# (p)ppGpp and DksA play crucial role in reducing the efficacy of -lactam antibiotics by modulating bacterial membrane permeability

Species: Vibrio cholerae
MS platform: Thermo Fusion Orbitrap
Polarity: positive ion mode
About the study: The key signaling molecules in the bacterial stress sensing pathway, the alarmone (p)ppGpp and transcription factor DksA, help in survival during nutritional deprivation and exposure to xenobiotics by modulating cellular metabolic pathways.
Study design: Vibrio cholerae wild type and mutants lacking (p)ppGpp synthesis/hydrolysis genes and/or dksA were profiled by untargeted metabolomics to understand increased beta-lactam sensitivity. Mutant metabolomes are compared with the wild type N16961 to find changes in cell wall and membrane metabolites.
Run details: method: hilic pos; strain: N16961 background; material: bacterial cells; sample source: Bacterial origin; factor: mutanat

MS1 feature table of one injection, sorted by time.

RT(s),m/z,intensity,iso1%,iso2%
381,152.057,1.1e4,-,-
381,100.112,1.1e4,-,-
381,171.005,1.1e4,-,-
381,115.087,9.1e3,-,-
381,116.053,6.5e3,-,-
383,238.045,8.7e4,-,-
383,268.085,7.4e4,-,-
383,774.078,7.3e4,-,-
383,168.077,6.9e4,-,-
383,498.075,6.9e4,-,-
383,260.053,5.9e4,-,-
383,274.176,5.0e4,-,-
383,812.034,3.0e4,-,-
383,276.048,2.9e4,-,-
383,259.021,2.8e4,-,-
383,651.115,2.4e4,-,-
383,260.197,2.3e4,-,-
383,536.031,2.3e4,-,-
383,242.042,1.9e4,-,-
383,241.011,1.5e4,-,-
383,519.051,1.5e4,-,-
383,391.284,1.3e4,-,-
383,200.032,1.2e4,-,-
383,351.059,1.2e4,-,-
383,169.097,8.7e3,-,-
383,298.009,7.2e3,-,-
383,694.956,6.6e3,-,-
384,110.071,6.4e4,-,-
384,552.005,4.9e4,-,-
384,108.056,2.5e4,-,-
384,276.001,2.2e4,-,-
384,649.982,1.6e4,-,-
384,672.353,1.3e4,-,-
386,266.106,4.6e4,-,-
386,291.975,4.5e4,-,-
386,722.249,2.9e4,-,-
386,484.202,2.2e4,-,-
386,389.952,1.5e4,-,-
386,618.961,1.0e4,-,-
386,296.977,8.3e3,-,-
386,382.076,7.8e3,-,-
388,320.975,6.3e4,-,-
388,418.952,5.3e4,-,-
388,429.138,5.1e4,-,-
388,329.086,3.7e4,-,-
388,570.859,3.5e4,-,-
388,554.885,2.6e4,-,-
388,441.111,1.9e4,-,-
388,668.836,1.8e4,-,-
388,474.260,1.8e4,-,-
388,417.198,1.2e4,-,-
388,474.880,1.2e4,-,-
388,246.079,1.2e4,-,-
388,601.034,1.1e4,-,-
388,532.903,1.0e4,-,-
388,638.989,8.8e3,-,-
388,225.196,8.4e3,-,-
390,472.882,4.8e4,-,-
390,456.908,3.8e4,-,-
390,465.051,3.5e4,-,-
390,608.815,1.7e4,-,-
390,706.792,1.6e4,-,-
390,690.817,1.5e4,-,-
390,230.186,1.4e4,-,-
390,652.862,1.2e4,-,-
390,676.945,1.2e4,-,-
390,512.791,1.1e4,-,-
390,81.053,1.0e4,-,-
390,248.933,8.4e3,-,-
390,251.205,8.2e3,-,-
390,357.250,8.1e3,-,-
390,440.934,7.9e3,-,-
390,334.933,7.1e3,-,-
390,459.277,7.0e3,-,-
390,218.984,5.7e3,-,-
392,320.145,7.4e4,-,-
392,544.739,3.5e4,-,-
392,528.765,2.6e4,-,-
392,408.806,2.3e4,-,-
392,506.783,2.0e4,-,-
392,272.873,1.7e4,-,-
392,592.841,1.5e4,-,-
392,490.809,1.5e4,-,-
392,256.899,1.5e4,-,-
392,392.832,1.4e4,-,-
392,680.671,1.3e4,-,-
392,360.978,1.1e4,-,-
392,546.736,9.8e3,-,-
392,664.698,9.5e3,-,-
392,337.314,7.5e3,-,-
392,728.773,7.5e3,-,-
392,576.867,6.7e3,-,-
392,584.693,6.4e3,-,-
392,353.222,5.8e3,-,-
392,642.716,5.8e3,-,-
392,170.096,5.7e3,-,-
392,160.920,5.3e3,-,-
393,294.855,8.2e4,-,-
393,430.788,4.5e4,-,-
393,446.762,4.3e4,-,-
393,264.090,3.0e4,-,-
393,278.881,2.2e4,-,-
393,566.721,1.9e4,-,-
393,217.168,1.6e4,-,-
393,582.695,1.5e4,-,-
393,296.853,1.3e4,-,-
393,230.042,1.2e4,-,-
393,306.938,1.2e4,-,-
393,448.760,1.2e4,-,-
393,438.897,1.2e4,-,-
393,682.240,1.2e4,-,-
393,232.901,9.0e3,-,-
393,418.913,8.4e3,-,-
393,117.139,7.5e3,-,-
393,216.907,7.0e3,-,-
393,378.959,6.9e3,-,-
393,550.747,6.8e3,-,-
393,530.763,6.4e3,-,-
393,688.781,5.2e3,-,-
395,158.922,6.9e4,-,-
395,416.915,3.8e4,-,-
395,312.827,2.6e4,-,-
395,384.761,1.8e4,-,-
395,468.744,1.7e4,-,-
395,142.948,1.2e4,-,-
395,386.759,1.1e4,-,-
395,370.785,1.1e4,-,-
395,552.848,8.5e3,-,-
395,702.653,8.3e3,-,-
395,432.786,8.0e3,-,-
395,322.993,6.8e3,-,-
395,272.864,6.8e3,-,-
395,216.226,6.6e3,-,-
395,382.850,6.6e3,-,-
395,544.674,6.4e3,-,-
395,334.809,6.1e3,-,-
395,120.081,5.8e3,-,-
395,116.082,5.7e3,-,-
395,123.092,5.4e3,-,-
397,111.055,6.6e4,6,-
397,254.161,2.5e4,-,-
397,368.787,2.2e4,-,-
397,164.128,2.0e4,-,-
397,400.941,2.0e4,-,-
397,332.811,1.9e4,-,-
397,420.319,1.7e4,-,-
397,422.717,1.4e4,-,-
397,198.876,1.3e4,-,-
397,246.917,1.3e4,-,-
397,414.814,1.3e4,-,-
397,484.718,1.2e4,-,-
397,130.098,1.0e4,-,-
397,427.378,7.2e3,-,-
397,486.716,6.9e3,-,-
397,542.676,6.8e3,-,-
397,125.071,6.3e3,-,-
397,284.295,6.2e3,-,-
397,334.303,6.2e3,-,-
397,526.702,5.5e3,-,-
397,574.829,5.4e3,-,-
399,371.316,1.8e4,-,-
399,454.871,1.6e4,-,-
399,127.123,1.5e4,-,-
399,136.022,1.5e4,-,-
399,101.060,1.2e4,-,-
399,408.741,1.2e4,-,-
399,115.050,6.1e3,-,-
399,465.144,6.0e3,-,-
400,194.147,1.3e4,-,-
400,777.042,1.2e4,-,-
400,194.033,1.2e4,-,-
400,320.288,7.4e3,-,-
400,225.145,6.6e3,-,-
400,469.277,5.7e3,-,-
400,221.138,5.6e3,-,-
402,617.065,6.5e4,25,45
402,663.091,6.3e4,23,-
402,88.076,4.7e4,-,-
402,601.091,4.2e4,-,-
402,814.998,2.6e4,-,-
402,202.155,2.2e4,-,-
402,418.230,2.1e4,-,-
402,520.187,1.9e4,-,-
402,690.998,1.9e4,-,-
402,752.998,1.8e4,-,-
402,799.024,1.7e4,-,-
402,504.192,1.7e4,-,-
402,737.024,1.4e4,-,-
402,717.021,1.4e4,-,-
402,701.047,1.3e4,-,-
402,581.088,1.2e4,-,-
402,692.995,1.2e4,-,-
402,643.089,1.2e4,-,-
402,675.023,1.2e4,-,-
402,342.140,1.1e4,-,-
402,145.050,1.1e4,-,-
402,107.070,1.1e4,-,-
402,810.956,7.1e3,-,-
404,132.115,3.5e4,-,-
404,161.128,1.3e4,-,-
